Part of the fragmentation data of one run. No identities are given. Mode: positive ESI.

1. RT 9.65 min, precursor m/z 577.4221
[93.0434, 35],[95.0579, 25],[97.0768, 22],[107.0602, 38],[109.0373, 21],[109.0727, 22],[119.0606, 20],[121.0773, 19],[123.0957, 24],[125.0718, 22],[133.0791, 40],[135.0941, 28],[140.0519, 21],[145.0785, 37],[147.0935, 25],[149.1116, 30],[151.0922, 19],[153.1065, 23],[157.0829, 31],[191.1261, 27],[197.1231, 24],[293.1980, 33],[295.1483, 20],[295.1802, 70],[296.1775, 22],[301.2028, 28],[319.2130, 35],[321.1742, 34],[323.1880, 133],[325.1701, 34],[325.2068, 113],[326.2099, 32],[327.2238, 30],[574.4536, 95],[575.4262, 785],[577.4221, 999]

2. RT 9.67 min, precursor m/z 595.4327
[123.0168, 6],[133.0791, 5],[135.0940, 6],[147.0944, 7],[149.0753, 6],[159.0586, 8],[187.0919, 6],[235.1501, 6],[273.1371, 8],[299.1906, 10],[310.3036, 11],[323.1854, 26],[324.1914, 5],[325.2090, 7],[337.1688, 127],[338.1727, 28],[339.1851, 380],[340.1876, 80],[341.1999, 98],[342.2050, 17],[343.1775, 5],[343.2159, 16],[473.3590, 7],[475.3710, 8],[483.3767, 7],[543.4433, 6],[563.4050, 8],[577.4228, 7],[579.4525, 5],[592.4307, 6],[592.4628, 7],[592.6735, 9],[593.4167, 134],[595.4329, 999]

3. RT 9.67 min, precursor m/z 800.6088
[86.0693, 9],[104.0814, 213],[105.0826, 7],[132.0786, 65],[133.0818, 7],[178.0885, 17],[184.0548, 87],[280.2527, 7],[283.0079, 21],[290.2419, 9],[292.2520, 14],[325.2059, 8],[519.1928, 9],[540.4722, 15],[544.3579, 8],[575.4304, 8],[588.5514, 5],[595.4355, 9],[618.5507, 6],[620.5648, 11],[629.4717, 5],[630.4803, 8],[738.5510, 14],[797.5456, 17],[798.5499, 8],[798.6370, 7],[800.6064, 999]

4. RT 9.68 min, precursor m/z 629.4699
[121.0763, 29],[173.0801, 15],[183.0977, 21],[187.1279, 17],[209.1716, 17],[215.0904, 15],[311.1910, 16],[323.1864, 66],[324.1884, 16],[325.2043, 224],[326.2072, 32],[327.2248, 35],[339.1824, 109],[340.1903, 55],[341.1994, 117],[342.2033, 33],[343.2172, 51],[357.1978, 35],[359.2105, 43],[360.2125, 18],[371.2124, 204],[372.2137, 43],[373.2272, 212],[374.2330, 55],[375.2296, 19],[508.5161, 17],[567.4373, 249],[568.4418, 115],[569.4594, 87],[570.4519, 43],[611.4576, 43],[612.4653, 16],[626.4401, 103],[626.5317, 53],[627.4514, 869],[629.4673, 999]

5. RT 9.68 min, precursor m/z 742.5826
[86.0679, 22],[124.9755, 16],[167.0392, 21],[184.0556, 999],[185.0583, 57],[186.0606, 17],[221.0719, 26],[225.0285, 16],[233.2146, 20],[239.0815, 36],[245.2083, 23],[250.2386, 45],[262.2395, 476],[263.2413, 84],[280.2544, 69],[281.0399, 32],[282.2718, 15],[299.0515, 75],[300.0513, 23],[300.2798, 32],[323.1931, 16],[344.9698, 21],[355.0644, 28],[359.0186, 33],[381.2286, 20],[544.5096, 114],[545.5128, 36],[546.5175, 20],[562.5206, 50],[563.5206, 26],[724.5765, 23],[725.5724, 15],[739.5491, 39],[740.4946, 14],[740.5829, 23],[742.5725, 65]

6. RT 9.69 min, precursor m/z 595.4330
[105.0444, 7],[159.0588, 30],[159.0967, 6],[160.0613, 7],[165.0710, 7],[185.1166, 6],[188.0606, 6],[217.1063, 7],[227.1251, 7],[231.0831, 6],[321.1743, 6],[323.1894, 56],[324.1923, 16],[337.1688, 267],[338.1722, 74],[339.1841, 316],[340.1886, 74],[341.1991, 107],[342.2036, 26],[343.2173, 19],[414.3048, 11],[441.3313, 9],[473.3553, 23],[474.3614, 11],[475.3758, 8],[483.3696, 6],[563.4085, 10],[564.4148, 6],[577.4226, 24],[578.4237, 7],[579.4391, 7],[592.4356, 19],[592.6688, 14],[593.4185, 305],[593.5024, 9],[595.4324, 999]

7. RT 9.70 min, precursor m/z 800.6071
[86.0684, 10],[104.0807, 163],[105.0855, 15],[109.0738, 6],[131.0637, 6],[132.0802, 58],[158.9434, 6],[161.1132, 8],[178.0899, 15],[184.0559, 78],[218.0674, 6],[283.0028, 6],[325.2068, 6],[327.2212, 6],[355.0635, 6],[355.1872, 6],[359.0420, 6],[454.1341, 9],[472.1427, 12],[472.3468, 8],[473.1480, 10],[500.3722, 6],[519.2895, 16],[521.3032, 7],[522.1860, 8],[540.4764, 12],[541.1153, 11],[542.1314, 6],[544.3652, 11],[630.4864, 6],[631.4821, 6],[738.5619, 6],[797.5702, 29],[798.5427, 7],[798.6231, 13],[800.6062, 999]

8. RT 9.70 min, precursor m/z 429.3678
[90.9493, 22],[121.0789, 49],[135.0936, 32],[137.0738, 41],[149.0755, 130],[150.0806, 47],[163.0919, 135],[165.0723, 999],[166.0751, 169],[173.0779, 26],[173.1098, 38],[175.0946, 62],[177.0721, 126],[177.1066, 44],[187.0953, 31],[189.1199, 22],[191.0906, 131],[192.0939, 22],[201.1091, 51],[203.0899, 37],[203.1266, 23],[204.0945, 27],[205.1060, 78],[215.1231, 56],[219.1208, 131],[233.1388, 57],[247.1567, 41],[289.2068, 55],[311.2927, 31],[317.2413, 45],[367.2197, 23],[401.3325, 37],[411.3535, 25],[427.2336, 29],[427.3018, 73],[429.3708, 91]

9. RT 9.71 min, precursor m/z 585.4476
[93.0444, 18],[95.0569, 12],[105.0437, 17],[107.0600, 37],[119.0613, 20],[121.0771, 22],[123.0578, 15],[133.0790, 34],[135.0926, 21],[143.0664, 20],[145.0807, 24],[147.0982, 24],[149.1148, 15],[151.0162, 14],[157.0786, 18],[161.1131, 19],[185.1140, 22],[193.0687, 15],[211.1324, 20],[273.2117, 18],[281.1303, 13],[313.2661, 15],[326.2079, 16],[327.1825, 112],[328.1870, 25],[329.2005, 171],[330.2096, 17],[331.2130, 34],[341.2022, 17],[343.2170, 19],[558.0157, 72],[582.4387, 66],[582.5319, 46],[583.4332, 638],[583.5361, 33],[585.4476, 999]

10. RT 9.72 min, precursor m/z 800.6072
[86.0672, 8],[104.0811, 181],[107.0615, 6],[119.0613, 7],[132.0788, 84],[133.0792, 10],[157.0806, 5],[178.0885, 21],[184.0554, 51],[203.0930, 6],[226.9368, 10],[258.2201, 6],[283.0137, 9],[297.1141, 5],[325.2036, 5],[335.2144, 5],[472.3672, 7],[474.1625, 7],[492.1696, 5],[522.1780, 5],[524.1977, 5],[525.1956, 6],[540.4691, 6],[541.4701, 6],[544.3578, 12],[549.3898, 5],[577.4240, 8],[595.4286, 7],[629.4663, 5],[797.5439, 16],[797.6275, 8],[798.5270, 7],[798.5837, 8],[798.6455, 14],[800.6064, 999]

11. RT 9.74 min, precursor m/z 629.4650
[133.0793, 27],[149.1112, 23],[195.0959, 34],[197.0780, 32],[213.1111, 24],[279.1653, 23],[297.1761, 56],[311.1862, 45],[323.1884, 162],[324.1935, 32],[325.2027, 144],[327.2197, 73],[329.1996, 45],[339.1835, 111],[340.1902, 23],[341.2003, 197],[342.2047, 50],[343.2147, 54],[357.1948, 38],[369.1976, 38],[370.1994, 25],[370.2654, 22],[371.2121, 292],[372.2167, 66],[373.2290, 156],[374.2315, 33],[375.2407, 24],[566.4301, 29],[567.4352, 310],[568.4484, 170],[569.4461, 100],[570.4641, 23],[626.4495, 140],[626.5347, 107],[627.4514, 890],[629.4683, 999]

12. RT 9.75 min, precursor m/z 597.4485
[159.0975, 5],[299.1932, 5],[323.1904, 17],[325.2044, 7],[337.1672, 6],[338.1739, 10],[339.1850, 164],[340.1872, 29],[341.2000, 377],[342.2039, 90],[343.2149, 92],[344.2198, 21],[345.2293, 9],[473.3560, 14],[474.3613, 9],[539.4053, 6],[555.4791, 6],[577.4298, 11],[578.4219, 6],[581.4561, 7],[594.4191, 29],[595.4328, 426],[597.4484, 999]

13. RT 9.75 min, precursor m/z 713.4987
[119.0611, 10],[137.1145, 10],[147.0957, 17],[171.1006, 11],[184.0572, 14],[187.0952, 16],[189.1127, 11],[201.1133, 11],[205.1056, 10],[213.1129, 20],[297.1746, 21],[319.1791, 16],[333.1931, 13],[343.1761, 12],[369.1970, 179],[370.2000, 47],[387.2047, 13],[395.2612, 9],[410.2734, 13],[424.2653, 12],[429.2209, 88],[430.2233, 31],[454.2930, 19],[459.2929, 10],[571.3811, 10],[571.4293, 14],[646.5335, 12],[647.4215, 11],[652.5143, 19],[653.4759, 42],[654.4709, 25],[655.4434, 13],[693.4849, 13],[710.5341, 63],[711.5394, 363],[713.4982, 999]

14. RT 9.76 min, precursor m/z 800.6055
[86.0687, 10],[104.0808, 172],[105.0452, 6],[132.0795, 61],[133.0838, 20],[135.0927, 6],[158.9435, 7],[161.1134, 8],[165.0687, 7],[178.0890, 18],[184.0544, 80],[341.1972, 6],[378.2947, 6],[472.1450, 7],[472.3615, 12],[473.1582, 6],[495.3238, 7],[500.4825, 6],[524.2001, 9],[540.4750, 8],[544.3588, 7],[571.4333, 6],[629.4697, 9],[631.4829, 9],[713.5074, 11],[733.4813, 11],[734.4882, 7],[735.4913, 6],[738.5577, 6],[741.5349, 6],[797.4042, 6],[797.5398, 14],[797.6386, 8],[798.5280, 14],[798.6324, 9],[800.6064, 999]

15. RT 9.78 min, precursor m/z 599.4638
[339.1852, 37],[340.1880, 49],[341.1999, 150],[342.2035, 32],[343.2162, 223],[344.2192, 55],[345.2279, 9],[473.3544, 5],[555.4735, 17],[556.4788, 8],[596.4368, 155],[597.4472, 395],[599.4638, 999]

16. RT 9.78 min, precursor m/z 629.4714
[121.0771, 25],[173.1158, 20],[175.0914, 15],[195.1030, 17],[215.1249, 15],[297.1897, 16],[311.1888, 18],[323.1899, 74],[324.1906, 20],[325.2041, 136],[327.2194, 79],[339.1857, 39],[341.2007, 181],[342.2036, 48],[343.2176, 34],[344.2161, 26],[357.1940, 37],[369.1960, 27],[370.2045, 20],[370.2679, 17],[371.2098, 261],[372.2187, 59],[373.2285, 448],[374.2314, 88],[375.2480, 17],[521.3043, 17],[567.4376, 66],[568.4381, 28],[569.4493, 41],[570.4495, 32],[571.4667, 28],[583.4312, 16],[626.4393, 159],[626.5251, 97],[627.4480, 868],[629.4710, 999]

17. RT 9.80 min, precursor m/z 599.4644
[323.1875, 5],[339.1841, 28],[340.1870, 38],[341.2003, 88],[342.2032, 19],[343.2164, 274],[344.2194, 59],[345.2281, 9],[473.3574, 9],[555.4735, 24],[556.4770, 8],[581.4563, 7],[596.4364, 79],[597.4471, 289],[599.4637, 999]

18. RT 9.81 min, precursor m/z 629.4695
[119.0598, 20],[135.0935, 20],[173.1136, 24],[237.2092, 25],[264.2567, 21],[311.1908, 24],[317.2056, 31],[323.1912, 76],[325.2037, 104],[326.2102, 32],[327.2188, 75],[328.2237, 18],[339.1842, 54],[341.2027, 123],[342.2024, 27],[343.2202, 37],[355.0629, 17],[357.1954, 30],[359.2078, 18],[370.1983, 27],[371.2133, 491],[372.2157, 111],[373.2278, 185],[375.2476, 36],[376.2445, 17],[527.4069, 19],[567.4380, 80],[568.4360, 30],[569.4543, 83],[570.4559, 37],[571.4733, 70],[611.4576, 21],[626.4406, 180],[626.5297, 105],[627.4537, 999],[629.4690, 907]

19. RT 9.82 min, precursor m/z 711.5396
[105.0445, 8],[111.0195, 9],[124.0611, 12],[133.0797, 12],[135.0967, 17],[205.0614, 8],[264.1886, 8],[279.0780, 12],[281.1833, 10],[319.1763, 20],[330.2756, 10],[331.0848, 8],[333.1996, 15],[346.2668, 14],[349.2622, 9],[369.2003, 14],[389.2549, 8],[396.2751, 8],[410.2718, 19],[429.2774, 12],[430.2242, 9],[452.2711, 9],[453.3006, 11],[455.2597, 10],[551.3255, 13],[569.4394, 9],[574.4828, 19],[644.5247, 10],[648.4392, 9],[651.5085, 10],[653.4717, 13],[708.1705, 12],[708.3053, 8],[708.5236, 71],[709.5209, 81],[711.5400, 999]

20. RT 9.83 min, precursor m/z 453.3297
[187.0190, 999],[188.0224, 123],[189.0219, 13],[205.0313, 50],[451.2271, 11],[453.3305, 114]

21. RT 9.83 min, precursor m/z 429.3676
[95.0583, 30],[109.0755, 22],[135.0584, 31],[135.0940, 26],[137.0738, 33],[149.0746, 115],[150.0784, 31],[151.0555, 31],[159.0957, 26],[163.0918, 172],[164.0962, 27],[165.0379, 20],[165.0713, 999],[166.0750, 114],[167.0514, 89],[173.1155, 33],[175.0931, 69],[177.0720, 184],[179.0879, 26],[187.0961, 39],[189.1096, 36],[190.0815, 24],[191.0900, 161],[201.1107, 38],[203.0884, 30],[205.1062, 135],[206.1108, 42],[219.1222, 73],[233.1380, 43],[261.1724, 28],[289.2063, 29],[303.2181, 28],[359.2909, 20],[401.3366, 19],[427.2984, 36],[429.3675, 147]

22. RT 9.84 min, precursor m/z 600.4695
[95.0576, 12],[109.0767, 20],[135.0968, 12],[145.0793, 16],[151.0548, 12],[157.0810, 10],[217.1057, 18],[283.1913, 13],[289.1624, 10],[301.2072, 22],[323.1935, 12],[339.1852, 16],[340.1869, 22],[341.2005, 251],[342.2026, 86],[343.2169, 216],[344.2182, 53],[344.2486, 29],[345.2319, 20],[473.3554, 90],[474.3601, 23],[475.3729, 39],[499.3762, 12],[553.4624, 13],[555.4700, 22],[580.4442, 12],[581.4455, 14],[583.4596, 13],[597.4481, 999],[598.4570, 618],[600.4674, 562]

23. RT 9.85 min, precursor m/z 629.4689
[107.0602, 24],[133.0777, 24],[213.1490, 32],[311.1920, 40],[323.1912, 103],[324.1882, 35],[325.2027, 137],[326.2064, 36],[327.2204, 260],[328.2236, 39],[339.1853, 46],[340.1841, 27],[341.1997, 148],[342.2034, 42],[343.2198, 43],[344.2217, 41],[353.2195, 27],[357.1975, 48],[370.2047, 29],[371.2113, 187],[372.2160, 63],[373.1898, 29],[373.2284, 131],[374.2344, 33],[375.2399, 79],[403.3138, 76],[567.4382, 378],[568.4396, 115],[569.4502, 189],[570.4544, 44],[571.4720, 41],[626.4334, 182],[626.4820, 149],[626.5256, 107],[627.4528, 814],[629.4708, 999]

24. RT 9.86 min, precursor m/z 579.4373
[95.0585, 8],[123.0931, 10],[133.0780, 5],[145.0808, 5],[147.0956, 7],[157.0802, 7],[243.1973, 6],[260.2246, 16],[280.2533, 12],[323.1896, 77],[324.1907, 20],[325.2043, 29],[326.2063, 8],[327.2202, 5],[577.4201, 49],[579.4371, 999]

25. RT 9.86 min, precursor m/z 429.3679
[119.0593, 20],[135.0564, 30],[136.0599, 19],[137.0747, 37],[145.0810, 17],[149.0744, 109],[151.0547, 22],[159.0976, 47],[163.0603, 30],[163.0930, 203],[165.0717, 999],[166.0741, 66],[167.0519, 21],[173.1137, 37],[175.0930, 98],[177.0726, 167],[177.1081, 35],[178.0785, 19],[187.0948, 54],[187.1282, 20],[191.0878, 175],[191.1239, 19],[203.0899, 32],[203.1256, 25],[204.0995, 23],[205.1059, 144],[215.1281, 19],[219.1210, 78],[229.1473, 19],[233.1409, 55],[303.2188, 25],[317.2358, 19],[345.2747, 19],[401.3342, 21],[427.3010, 52],[429.3682, 116]

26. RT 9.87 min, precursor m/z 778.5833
[184.0556, 8],[496.3260, 5],[707.5225, 5],[708.5320, 5],[775.5444, 6],[776.5465, 6],[778.5835, 999]

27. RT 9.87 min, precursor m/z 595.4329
[119.0624, 26],[123.0574, 15],[133.0799, 25],[135.0567, 24],[147.0952, 19],[165.0698, 21],[185.1177, 17],[189.1480, 26],[276.2568, 26],[319.2160, 18],[321.1753, 21],[323.1877, 156],[324.1934, 35],[325.2079, 17],[337.1730, 62],[339.1850, 734],[340.1873, 173],[341.1993, 295],[342.2029, 69],[343.2171, 89],[441.3295, 30],[473.3549, 83],[475.3719, 22],[553.4492, 35],[554.4589, 18],[555.4760, 24],[563.4039, 20],[577.4238, 40],[578.4221, 16],[579.4368, 17],[592.4376, 72],[592.6746, 61],[593.4305, 143],[593.5243, 16],[593.6831, 22],[595.4326, 999]

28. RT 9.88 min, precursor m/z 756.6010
[96.0542, 29],[105.0448, 18],[108.0558, 19],[109.0756, 19],[133.0789, 24],[147.0957, 24],[184.0557, 20],[247.2282, 40],[259.2302, 144],[260.2316, 22],[264.2570, 19],[276.2571, 999],[277.2600, 242],[278.2638, 33],[282.2689, 18],[294.2680, 125],[295.2712, 20],[300.2789, 186],[301.2803, 38],[338.2998, 28],[340.2749, 18],[366.3295, 36],[367.3366, 21],[378.3293, 46],[396.3414, 131],[397.3463, 35],[546.5233, 20],[558.5237, 266],[559.5268, 97],[560.5358, 101],[576.5338, 144],[577.5332, 78],[578.5417, 19],[738.5889, 96],[739.5930, 45],[753.5518, 26]

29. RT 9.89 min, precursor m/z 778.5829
[184.0553, 28],[355.0580, 6],[496.3239, 6],[707.5249, 8],[775.5301, 11],[776.5800, 10],[778.5832, 999]

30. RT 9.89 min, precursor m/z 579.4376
[93.0410, 10],[107.0596, 14],[109.0756, 11],[119.0617, 8],[121.0776, 9],[133.0777, 19],[135.0934, 7],[145.0817, 10],[146.0860, 8],[147.0947, 14],[151.0909, 10],[161.1145, 14],[173.1124, 8],[183.0965, 7],[187.1274, 7],[197.1144, 10],[199.1313, 10],[260.2234, 18],[267.2013, 9],[276.2573, 12],[280.2553, 7],[282.2685, 8],[285.2113, 8],[296.2432, 7],[321.1722, 50],[322.1744, 17],[323.1884, 123],[324.1933, 34],[325.2035, 72],[326.2055, 15],[327.1872, 11],[327.2196, 22],[576.4213, 13],[576.4769, 9],[577.4215, 171],[579.4372, 999]

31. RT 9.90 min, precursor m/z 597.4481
[145.0804, 25],[157.0781, 16],[159.0966, 17],[267.1652, 15],[283.1542, 17],[299.1897, 15],[311.1939, 14],[321.1753, 43],[322.1811, 23],[323.1889, 142],[324.1946, 28],[325.2069, 27],[339.1855, 222],[340.1851, 58],[341.2006, 326],[342.2043, 87],[343.2148, 212],[344.2176, 31],[344.2468, 18],[345.2309, 19],[373.2642, 15],[441.3308, 16],[473.3594, 38],[474.3615, 18],[475.3762, 25],[476.3717, 23],[553.4553, 17],[563.4008, 19],[577.4224, 37],[578.4288, 18],[581.4540, 18],[583.4664, 19],[594.4244, 57],[594.5037, 15],[595.4326, 603],[597.4479, 999]

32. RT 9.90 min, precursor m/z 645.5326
[97.0751, 47],[119.0618, 41],[126.0090, 40],[256.2526, 63],[262.2402, 366],[263.2446, 98],[264.2560, 925],[265.2608, 184],[279.1067, 50],[280.2530, 439],[281.2543, 84],[286.1294, 38],[325.2048, 39],[339.1838, 112],[341.2025, 94],[343.2187, 47],[392.2493, 40],[500.4799, 593],[501.4835, 217],[502.4952, 999],[503.4989, 398],[504.5061, 52],[518.4903, 585],[519.4949, 202],[520.5066, 975],[521.5093, 424],[522.5156, 92],[579.4379, 48],[582.4567, 64],[583.4688, 103],[584.4676, 47],[627.5186, 67],[642.4277, 51],[642.4795, 164],[643.4458, 278],[643.4851, 276]

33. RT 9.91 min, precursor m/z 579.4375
[81.0434, 8],[95.0590, 17],[105.0430, 11],[107.0597, 19],[109.0412, 11],[117.0436, 8],[119.0609, 10],[122.0719, 8],[123.0950, 12],[133.0786, 15],[135.0940, 13],[147.0936, 18],[157.0798, 9],[159.0975, 23],[161.1148, 13],[183.1011, 12],[187.1272, 10],[189.1456, 11],[199.1301, 8],[203.0882, 9],[211.1301, 8],[225.1497, 9],[260.2259, 13],[280.2507, 10],[285.2093, 10],[321.1719, 36],[322.1761, 19],[323.1887, 256],[324.1916, 63],[325.2039, 93],[326.2099, 16],[327.1819, 15],[327.2192, 32],[576.4148, 17],[577.4221, 241],[579.4372, 999]

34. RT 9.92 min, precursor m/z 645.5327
[95.0590, 31],[121.0776, 59],[126.0072, 53],[135.0958, 42],[256.2506, 71],[262.2410, 325],[263.2439, 47],[264.2566, 643],[265.2590, 151],[279.1097, 29],[280.2523, 347],[281.2553, 101],[323.1920, 35],[325.2032, 44],[327.2220, 34],[339.1844, 70],[341.2001, 74],[359.2151, 32],[392.2513, 35],[500.4808, 477],[501.4829, 158],[502.4962, 884],[503.4974, 300],[504.5032, 68],[518.4904, 517],[519.4920, 196],[520.5054, 999],[521.5101, 345],[522.5156, 70],[579.4367, 39],[582.4567, 74],[583.4658, 64],[625.5087, 44],[627.5191, 48],[642.4775, 122],[643.4782, 243]

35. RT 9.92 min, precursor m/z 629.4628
[119.0616, 9],[121.0406, 11],[133.0812, 8],[135.0946, 7],[138.0698, 7],[147.0954, 8],[189.1456, 6],[311.2082, 5],[323.1890, 19],[325.2045, 52],[326.2062, 12],[327.2215, 18],[339.1928, 7],[341.1988, 18],[342.2059, 7],[343.2153, 16],[344.2193, 8],[369.1965, 10],[370.1985, 5],[371.2102, 138],[372.2154, 32],[373.2230, 31],[375.2444, 16],[376.2505, 6],[429.3267, 7],[567.4418, 15],[568.4340, 7],[569.4538, 43],[570.4544, 25],[571.4277, 7],[571.4594, 7],[583.4697, 6],[626.4413, 43],[626.5270, 34],[627.4569, 301],[629.4586, 999]

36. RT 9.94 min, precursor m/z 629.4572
[95.0593, 5],[119.0624, 7],[147.0957, 6],[149.1095, 7],[159.0985, 6],[161.1132, 5],[325.2044, 45],[326.2069, 14],[327.2183, 19],[341.2018, 15],[343.2172, 10],[371.2119, 85],[372.2199, 15],[373.2240, 29],[374.2283, 5],[429.3300, 6],[567.4377, 11],[569.4510, 23],[570.4544, 7],[626.4429, 25],[626.5361, 24],[627.4564, 165],[629.4565, 999]

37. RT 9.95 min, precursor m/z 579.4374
[109.0770, 6],[119.0609, 7],[161.0367, 6],[175.1287, 5],[283.1973, 6],[321.1707, 5],[323.1891, 72],[324.1927, 17],[325.2029, 34],[327.1813, 9],[327.2238, 11],[576.4059, 6],[576.4652, 5],[577.4205, 69],[579.4368, 999]

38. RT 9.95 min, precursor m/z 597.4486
[81.0423, 6],[119.0597, 6],[159.0969, 7],[187.1292, 5],[321.1773, 5],[323.1896, 35],[327.2175, 6],[339.1847, 65],[340.1912, 15],[341.1992, 77],[342.2057, 15],[343.2144, 83],[344.2202, 12],[475.3703, 16],[577.4274, 7],[594.4331, 7],[594.4578, 9],[595.4322, 165],[597.4481, 999]

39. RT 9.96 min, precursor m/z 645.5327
[95.0579, 31],[97.0739, 55],[121.0766, 43],[126.0101, 38],[135.0962, 45],[256.2529, 46],[262.2404, 317],[263.2423, 57],[264.2559, 677],[265.2595, 158],[280.2516, 411],[281.2534, 110],[327.2198, 45],[339.1846, 78],[341.1974, 116],[500.4809, 459],[501.4843, 175],[502.4958, 896],[503.4981, 367],[504.5007, 69],[518.4917, 458],[519.4928, 173],[520.5058, 999],[521.5098, 371],[522.5125, 69],[535.3219, 34],[579.4352, 103],[580.4459, 35],[581.4525, 45],[582.4591, 52],[583.4656, 72],[584.4732, 34],[585.4775, 38],[627.5167, 65],[642.4789, 145],[643.4869, 358]

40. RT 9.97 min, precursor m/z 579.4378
[109.0761, 6],[119.0623, 7],[133.0772, 5],[147.0954, 6],[149.0737, 5],[159.0942, 5],[161.0371, 16],[321.1725, 6],[323.1899, 73],[324.1937, 15],[325.2015, 18],[327.2216, 9],[445.3614, 8],[577.4226, 96],[579.4372, 999]

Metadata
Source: Lobophytum sp.
Instrument: maXis
This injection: material: soft coral extract
Project: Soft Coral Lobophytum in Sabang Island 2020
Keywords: Soft Coral, Diterpene, Cembranoids
